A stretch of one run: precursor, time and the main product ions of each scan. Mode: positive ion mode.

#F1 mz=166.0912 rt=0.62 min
strong (>30%): 120.0823 103.0550
medium (5-30%): 121.0865 119.0746 105.0463 104.0592 95.0496 93.0712 91.0536 77.0387

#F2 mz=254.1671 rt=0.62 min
strong (>30%): 195.1127
medium (5-30%): 234.9545 196.1134 167.1181 125.0720 98.0600
weak (<5%): 198.9266 194.1342 185.0995 168.1201

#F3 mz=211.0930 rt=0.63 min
strong (>30%): 196.0655 183.0908 168.0699
medium (5-30%): 199.9189 167.0563 158.0690 135.0014 134.0551 95.0663 83.0609

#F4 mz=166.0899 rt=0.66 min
strong (>30%): 120.0821 103.0540 93.0696
medium (5-30%): 105.0499 104.0633 95.0503 92.0517 91.0553 78.0390 77.0366

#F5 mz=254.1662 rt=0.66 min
strong (>30%): 195.1139
medium (5-30%): 234.9508 196.1180 194.1277 167.1160 157.0689 151.1035 125.0720 98.0631
weak (<5%): 217.9358

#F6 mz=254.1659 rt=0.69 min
strong (>30%): 196.1152 195.1140
medium (5-30%): 234.9552 212.1410 167.1197 154.0719 152.1161 125.0702 86.0972 70.0671

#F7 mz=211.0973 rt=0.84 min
strong (>30%): 196.0644 183.0877 168.0690
medium (5-30%): 201.0656 182.1008 169.0695 167.0567 142.9889 141.1049 138.1300

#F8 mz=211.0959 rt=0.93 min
strong (>30%): 196.0648 183.0926 168.0677
medium (5-30%): 199.0907 168.9815 154.0870 141.0796 110.0710 99.0916 98.9774

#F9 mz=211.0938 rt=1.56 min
strong (>30%): 183.0943 168.0674
medium (5-30%): 197.0636 196.0604 194.1219 177.1313 174.9831 169.0728 167.0648

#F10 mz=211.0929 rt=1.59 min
strong (>30%): 196.0633 183.0909 168.0690
medium (5-30%): 174.9830 154.0718 142.0527 121.0795 110.0710 95.0477 81.0689

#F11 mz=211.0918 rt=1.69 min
strong (>30%): 211.0886 196.0642 183.0919 168.0690
medium (5-30%): 197.0712 169.0706 167.0593 118.0547 110.0753 107.0494

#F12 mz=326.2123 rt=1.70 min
strong (>30%): 213.1232
medium (5-30%): 281.1094 214.1369 195.0949 187.1693 171.1343 126.0647 125.0746 97.0277 84.0806

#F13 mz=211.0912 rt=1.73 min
strong (>30%): 196.0637 183.0934 168.0683
medium (5-30%): 197.0663 184.0934 182.0899 181.0794 169.0764 110.0684
weak (<5%): 193.0815

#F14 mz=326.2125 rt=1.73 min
strong (>30%): 213.1247
medium (5-30%): 230.1464 214.1207 183.1448 167.1552 158.9999 116.0823 115.0886 84.0747 70.0669

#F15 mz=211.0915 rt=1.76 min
strong (>30%): 196.0622 183.0909 168.0688
medium (5-30%): 169.0735
weak (<5%): 197.0661 184.0950 182.0831 181.0742 180.0612 142.0557

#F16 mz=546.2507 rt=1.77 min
strong (>30%): 332.1483 235.0926 230.1170 215.1396 185.0903
medium (5-30%): 333.1451 316.1861 314.1404 270.1990 187.1047

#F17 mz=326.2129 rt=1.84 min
strong (>30%): 213.1242
medium (5-30%): 255.1304 214.1277 211.1518 198.0666 195.1162 116.0715 115.0954 98.0642 70.0669

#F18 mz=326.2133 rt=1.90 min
strong (>30%): 213.1242
medium (5-30%): 229.1591 214.1265 209.0976 183.1538 169.0562 152.0768 116.0703 98.0602 86.1031

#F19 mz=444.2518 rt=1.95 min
strong (>30%): 244.1297 173.1266
medium (5-30%): 263.1041 245.1314 231.1032 230.1129 227.1076 147.0748 130.0489 70.0633

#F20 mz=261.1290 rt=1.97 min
strong (>30%): 155.0811 154.0734 136.0759 107.0509 98.0588
medium (5-30%): 247.0291 216.0862 188.1124 114.0518 70.0670

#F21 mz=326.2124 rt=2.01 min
strong (>30%): 213.1244
medium (5-30%): 229.1522 215.1333 195.1082 185.1660 183.1477 116.0739 70.0650
weak (<5%): 214.1240 86.0984

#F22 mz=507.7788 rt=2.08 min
strong (>30%): 474.2078 363.1738 328.1845 314.1698 266.1260 217.1192
medium (5-30%): 473.2248 209.0980 110.0733 86.0973

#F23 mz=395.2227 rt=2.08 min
strong (>30%): 266.1270 217.1156 155.0932 110.0721
medium (5-30%): 363.1784 267.1271 249.0962 248.1185 152.0795 70.0675

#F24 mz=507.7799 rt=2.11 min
strong (>30%): 474.2086 363.1833 346.1535 345.1680 314.1716 266.1274 217.1215
medium (5-30%): 491.2387 473.2289 191.0799

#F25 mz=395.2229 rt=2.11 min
strong (>30%): 266.1275 249.0991 155.0925 110.0730
medium (5-30%): 363.1754 314.1775 221.1013 217.1183 181.1038 86.0973

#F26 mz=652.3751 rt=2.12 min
strong (>30%): 314.1724 217.1179
medium (5-30%): 634.3608 436.2566 339.1991 322.1795 315.1733 276.1761 208.1053 181.0971

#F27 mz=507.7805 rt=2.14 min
strong (>30%): 474.2132 363.1791 314.1726 217.1193
medium (5-30%): 346.1529 345.1703 266.1265 249.1008 246.1267 110.0724

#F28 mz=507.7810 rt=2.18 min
strong (>30%): 314.1745 266.1252 217.1182
medium (5-30%): 474.2118 363.1805 346.1531 345.1674 213.1239 155.0915 110.0735

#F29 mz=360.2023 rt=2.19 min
strong (>30%): 229.1575
medium (5-30%): 247.1198 240.1259 230.1603 191.0850 183.1155 174.0375 153.1321 130.0491 70.0704

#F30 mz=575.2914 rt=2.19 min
strong (>30%): 428.2141 331.1655 245.1329 226.1222 217.1322
medium (5-30%): 429.2097 244.1281 229.1561 218.0903 189.1398

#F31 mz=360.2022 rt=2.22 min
strong (>30%): 229.1562
medium (5-30%): 326.1158 255.1398 216.0867 197.1267 187.0827 181.0932 153.0653 97.0594 70.0633

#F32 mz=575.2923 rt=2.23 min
strong (>30%): 428.2159 120.0804
medium (5-30%): 447.2570 350.2044 331.1635 245.1283 244.1308 226.1177 217.1302 70.0672

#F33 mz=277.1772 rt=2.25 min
strong (>30%): 244.1275 211.1433 183.1505 169.1356 147.0778 86.0955 70.0662
medium (5-30%): 264.2067 227.1008 130.0486

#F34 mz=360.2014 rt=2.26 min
strong (>30%): 229.1558
medium (5-30%): 263.1427 248.1025 247.1454 230.1587 217.1324 184.1623 168.0881 120.0805 104.0525

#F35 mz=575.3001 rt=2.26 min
strong (>30%): 429.2184 428.2107 331.1615 245.1262 234.1121 226.1192 217.1294 216.0983 120.0836
medium (5-30%): 244.1338

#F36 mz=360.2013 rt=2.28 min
strong (>30%): 229.1568
medium (5-30%): 263.1422 247.1239 230.1584 217.1354 185.1086 181.0988 104.0542
weak (<5%): 71.0663 70.0642

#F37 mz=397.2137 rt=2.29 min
strong (>30%): 229.1562
medium (5-30%): 217.1183 184.1559 183.1497 169.0646 155.0943 154.0878 110.0712 86.0973 70.0668

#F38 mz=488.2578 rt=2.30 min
strong (>30%): 341.1840 245.1279 244.1315 217.1344
medium (5-30%): 246.1359 227.1020 218.1373 147.0755 120.0809 70.0640

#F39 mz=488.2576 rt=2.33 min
strong (>30%): 341.1849 245.1236 244.1297 217.1344 147.0800
medium (5-30%): 342.1823 227.1042 120.0832 116.0703 70.0667

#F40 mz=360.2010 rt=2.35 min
strong (>30%): 229.1564
medium (5-30%): 230.1585 181.0959 104.0561 70.0658
weak (<5%): 312.1951 201.1010 153.1007 98.0605

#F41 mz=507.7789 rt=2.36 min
strong (>30%): 446.2176 363.1752 346.1622 345.1652 328.1837 314.1687 266.1259 217.1203 155.0946 110.0705

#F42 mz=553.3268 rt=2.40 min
strong (>30%): 229.1556
medium (5-30%): 440.2560 325.1888 309.1461 245.1237 230.1476 212.1064 211.1453 184.1098 183.1517

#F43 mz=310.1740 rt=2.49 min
strong (>30%): 244.1657 217.1335 130.0880
medium (5-30%): 300.1701 226.1566 147.1144 120.0814 104.0548 84.0808 70.0655

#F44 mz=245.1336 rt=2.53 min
strong (>30%): 154.0745 120.0811
medium (5-30%): 217.1349 172.1083 155.0769 153.0655 126.0792 103.0548 98.0618 70.0669

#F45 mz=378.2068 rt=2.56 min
strong (>30%): 309.1486 229.1554 212.1062 184.1094 167.0836
medium (5-30%): 239.1377 213.1122 175.0722 157.0624 86.0959

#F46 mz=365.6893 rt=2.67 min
strong (>30%): 244.1671 167.0843
medium (5-30%): 349.1496 287.1108 217.1377 209.1070 203.1043 147.1127 143.0880 70.0642

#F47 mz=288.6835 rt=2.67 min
strong (>30%): 223.1568 110.0720
medium (5-30%): 287.1479 251.1492 224.1564 218.0679 178.1320 138.0401 116.0768 83.0584

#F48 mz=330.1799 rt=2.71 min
strong (>30%): 298.1575 227.1035 217.1355 169.0967 72.0806 70.0653
medium (5-30%): 270.1599 183.1131 141.1028 120.0790

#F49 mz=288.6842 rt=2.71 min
strong (>30%): 223.1579 178.1353 110.0724
medium (5-30%): 251.1473 224.1594 206.1312 183.1538 179.1398 116.0709 111.0790

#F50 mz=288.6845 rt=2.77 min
strong (>30%): 223.1576 178.1358 110.0725
medium (5-30%): 251.1521 179.1376 116.0726 111.0766 95.0603
weak (<5%): 206.1282 86.0951

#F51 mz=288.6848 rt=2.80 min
strong (>30%): 223.1553 178.1352 110.0729
medium (5-30%): 251.1508 224.1567 206.1284 179.1349 116.0736 111.0710 70.0656

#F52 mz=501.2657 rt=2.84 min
strong (>30%): 337.2224 233.1274 230.1150 229.0961
medium (5-30%): 245.1293 217.1318 213.0927 183.1498 155.0802 70.0658

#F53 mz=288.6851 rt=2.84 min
strong (>30%): 251.1517 223.1573 178.1364 110.0734
medium (5-30%): 224.1607 206.1290 116.0695 111.0783 86.0958 70.0658

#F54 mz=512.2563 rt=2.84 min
strong (>30%): 359.2012 261.1268 230.1154 217.1370 136.0736
medium (5-30%): 502.2571 405.2209 229.1547 120.0814 119.0494

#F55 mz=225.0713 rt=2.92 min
strong (>30%): 207.0575 179.0619
medium (5-30%): 225.0712 197.0690 180.0590 153.0452
weak (<5%): 223.1898 208.0521 152.0510 143.0804

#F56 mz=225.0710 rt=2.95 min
strong (>30%): 207.0557 179.0596
medium (5-30%): 225.0700 208.0610 197.0732 180.0696 170.0606 147.0956 131.0467 111.1033

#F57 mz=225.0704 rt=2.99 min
strong (>30%): 207.0540 179.0613
medium (5-30%): 198.0721 197.0666 180.0639 171.0534 170.0613 152.0418
weak (<5%): 202.9772 70.0671

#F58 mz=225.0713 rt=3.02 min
strong (>30%): 179.0615
medium (5-30%): 225.0681 207.0586 197.0722 196.0816 181.0724 180.0643 171.0574 153.0453 152.0516

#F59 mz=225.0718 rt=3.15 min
strong (>30%): 179.0629
medium (5-30%): 208.0544 207.0593 180.0670 171.0566 170.0606 153.0393 152.0501 146.0616
weak (<5%): 181.7935

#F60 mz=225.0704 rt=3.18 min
strong (>30%): 225.0721 207.0581 179.0616
medium (5-30%): 197.0740 180.0637 171.0596 141.1050 130.0418 129.0407 85.0655

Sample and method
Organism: Pseudomonas aeruginosa
Acquired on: microTOF LC
Run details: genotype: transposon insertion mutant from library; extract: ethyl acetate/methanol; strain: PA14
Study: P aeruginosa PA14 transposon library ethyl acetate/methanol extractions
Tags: proteomics
